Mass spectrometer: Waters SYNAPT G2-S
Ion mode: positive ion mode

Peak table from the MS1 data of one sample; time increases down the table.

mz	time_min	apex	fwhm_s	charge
230.136	22.44	4.9e2	8	-
373.063	22.44	4.0e2	5	-
529.508	22.44	3.5e2	17	-
170.124	22.45	4.2e2	7	-
144.925	22.45	3.8e2	17	-
375.209	22.45	3.0e2	35	-
351.109	22.47	3.4e2	114	-
621.387	22.47	3.2e2	15	-
313.155	22.47	3.0e2	23	-
802.244	22.49	6.0e2	12	-
185.080	22.49	3.5e2	9	-
419.118	22.49	3.3e2	17	-
542.562	22.51	3.9e2	18	-
429.232	22.51	2.8e2	27	-
522.589	22.52	6.2e2	11	-
837.212	22.52	3.3e2	7	-
726.220	22.52	3.1e2	69	-
365.106	22.52	3.1e2	19	-
639.269	22.52	2.9e2	19	-
335.336	22.54	5.4e2	45	-
708.119	22.54	4.6e2	39	-
360.082	22.54	4.3e2	14	-
614.183	22.54	3.4e2	8	-
224.088	22.54	3.4e2	28	-
376.096	22.56	4.3e2	27	-
361.067	22.56	3.0e2	22	-
764.205	22.56	2.9e2	24	-
326.964	22.57	4.3e2	7	-
210.990	22.57	3.1e2	12	-
512.409	22.57	3.1e2	11	-
460.476	22.60	4.3e2	10	-
154.084	22.60	4.3e2	47	-
302.100	22.60	3.7e2	33	-
468.381	22.60	3.6e2	36	-
570.448	22.60	2.8e2	16	-
539.151	22.60	2.8e2	15	-
519.131	22.62	3.0e2	62	-
423.468	22.62	2.7e2	26	-
403.100	22.64	4.3e2	10	-
430.435	22.64	3.5e2	44	-
208.094	22.64	3.3e2	49	-
526.423	22.64	2.9e2	27	-
277.100	22.64	2.8e2	35	-
280.114	22.65	3.8e2	9	-
310.163	22.65	3.2e2	9	-
152.069	22.65	2.8e2	10	-
782.133	22.67	5.1e2	14	-
346.130	22.69	5.1e2	22	-
792.659	22.69	3.9e2	78	-
689.182	22.71	4.8e2	12	-
707.583	22.71	4.1e2	24	-
814.589	22.71	3.3e2	29	-
403.094	22.72	4.8e2	16	-
366.401	22.72	4.1e2	15	-
286.306	22.72	2.9e2	18	-
344.109	22.74	3.3e2	46	-
332.984	22.74	3.3e2	17	-
283.046	22.74	3.0e2	15	-
327.377	22.77	4.1e2	57	-
139.985	22.77	3.2e2	11	-
708.586	22.77	3.2e2	11	-
321.126	22.77	2.9e2	83	-
404.091	22.77	2.9e2	11	-
261.073	22.77	2.8e2	18	-
803.233	22.79	5.2e2	97	-
682.570	22.79	4.0e2	42	-
209.169	22.79	3.5e2	20	-
170.125	22.79	2.8e2	9	-
637.457	22.79	2.8e2	31	-
393.240	22.81	3.5e2	4	-
164.969	22.83	4.9e2	43	-
403.102	22.83	4.8e2	28	-
837.239	22.83	2.8e2	7	-
802.244	22.84	5.0e2	7	-
394.435	22.84	3.9e2	23	-
663.441	22.84	3.6e2	11	-
373.181	22.84	3.1e2	48	-
446.125	22.87	3.9e2	15	-
266.116	22.87	2.9e2	20	-
389.089	22.89	4.4e2	51	-
424.196	22.89	3.9e2	41	-
637.298	22.89	3.2e2	46	-
430.155	22.89	2.9e2	47	-
374.373	22.89	2.8e2	50	-
413.261	22.89	2.8e2	9	-
209.168	22.89	2.7e2	6	-
315.083	22.91	6.2e2	6	-
530.526	22.91	5.1e2	10	-
708.128	22.91	4.3e2	20	-
416.031	22.91	3.7e2	25	-
407.184	22.91	3.3e2	14	-
632.105	22.92	3.3e2	18	-
420.235	22.94	3.6e2	22	-
242.281	22.94	3.3e2	22	-
453.203	22.94	3.0e2	38	-
473.128	22.96	6.3e2	21	-
504.101	22.96	4.0e2	94	-
361.067	22.96	2.8e2	10	-
500.474	22.97	6.2e2	17	-
440.170	22.97	4.8e2	13	-
275.102	22.97	4.8e2	30	-
488.505	22.99	6.4e2	19	-
814.591	22.99	3.8e2	11	-
725.512	22.99	3.4e2	9	-
600.460	22.99	3.3e2	48	-
407.180	22.99	3.3e2	19	-
294.072	22.99	3.1e2	12	-
132.100	23.03	3.3e2	32	-
474.132	23.03	3.3e2	10	-
127.073	23.04	5.8e2	10	-
365.152	23.04	4.9e2	10	-
631.104	23.04	4.4e2	14	-
376.095	23.04	3.7e2	16	-
475.463	23.04	3.3e2	7	-
639.269	23.04	3.2e2	18	-
318.074	23.06	3.2e2	32	-
280.113	23.06	3.2e2	34	-
615.396	23.06	3.1e2	17	-
305.042	23.08	4.7e2	10	-
403.095	23.08	4.2e2	13	-
707.583	23.08	3.3e2	11	-
529.507	23.08	3.2e2	18	-
651.557	23.08	2.9e2	52	-
614.176	23.08	2.7e2	11	-
289.068	23.09	5.7e2	25	-
342.016	23.09	3.7e2	7	-
173.076	23.09	3.1e2	9	-
543.560	23.09	2.8e2	14	-
763.213	23.14	5.4e2	14	-
687.549	23.14	3.1e2	20	-
387.128	23.16	3.3e2	52	-
372.087	23.16	3.2e2	12	-
165.111	23.16	3.0e2	31	-
135.078	23.16	2.8e2	27	-
591.380	23.17	2.9e2	24	-
332.940	23.19	2.8e2	16	-
430.083	23.21	2.9e2	76	-
422.466	23.23	5.3e2	23	-
764.206	23.23	3.0e2	19	-
139.986	23.23	2.9e2	24	-
666.582	23.24	5.3e2	9	-
489.314	23.24	3.7e2	23	-
360.383	23.24	3.1e2	8	-
373.116	23.24	2.9e2	20	-
500.470	23.26	4.2e2	9	-
692.595	23.26	3.8e2	9	-
709.117	23.26	3.4e2	18	-
539.157	23.28	3.6e2	48	-
814.593	23.29	3.0e2	40	-
363.305	23.29	2.9e2	12	-
708.119	23.33	4.2e2	6	-
275.104	23.33	4.0e2	12	-
284.990	23.33	3.5e2	18	-
512.407	23.33	2.8e2	35	-
424.194	23.35	5.3e2	9	-
375.211	23.35	2.8e2	12	-
837.224	23.36	5.4e2	40	-
727.220	23.36	3.2e2	13	-
242.281	23.36	2.9e2	19	-
614.175	23.38	4.5e2	9	-
284.993	23.38	3.9e2	17	-
547.351	23.38	3.5e2	19	-
621.386	23.38	3.3e2	12	-
376.092	23.38	2.9e2	17	-
446.128	23.41	3.8e2	28	-
247.039	23.41	3.2e2	10	-
591.381	23.41	3.1e2	7	-
148.084	23.43	3.0e2	13	-
269.020	23.44	5.9e2	9	-
332.304	23.44	4.4e2	31	-
637.461	23.44	4.1e2	10	-
403.406	23.44	3.0e2	56	-
351.151	23.44	3.0e2	37	-
682.570	23.44	3.0e2	37	-
294.169	23.48	4.7e2	7	-
430.436	23.48	3.0e2	15	-
356.062	23.49	4.9e2	6	-
305.038	23.49	3.5e2	9	-
139.986	23.49	2.7e2	13	-
707.583	23.49	2.7e2	69	-
185.078	23.51	3.2e2	26	-
783.138	23.53	3.8e2	14	-
409.177	23.53	3.0e2	9	-
615.393	23.58	3.6e2	40	-
614.475	23.58	2.7e2	17	-
474.460	23.60	5.3e2	24	-
837.229	23.61	5.4e2	18	-
342.012	23.61	3.6e2	14	-
708.115	23.61	3.2e2	5	-
446.125	23.61	2.9e2	8	-
375.209	23.61	2.9e2	9	-
221.082	23.63	3.8e2	55	-
194.078	23.63	3.4e2	12	-
389.090	23.65	3.2e2	43	-
727.218	23.65	3.1e2	8	-
124.963	23.68	3.8e2	7	-
165.112	23.68	3.5e2	19	-
333.149	23.69	3.5e2	13	-
332.980	23.69	3.0e2	18	-
283.085	23.71	5.6e2	8	-
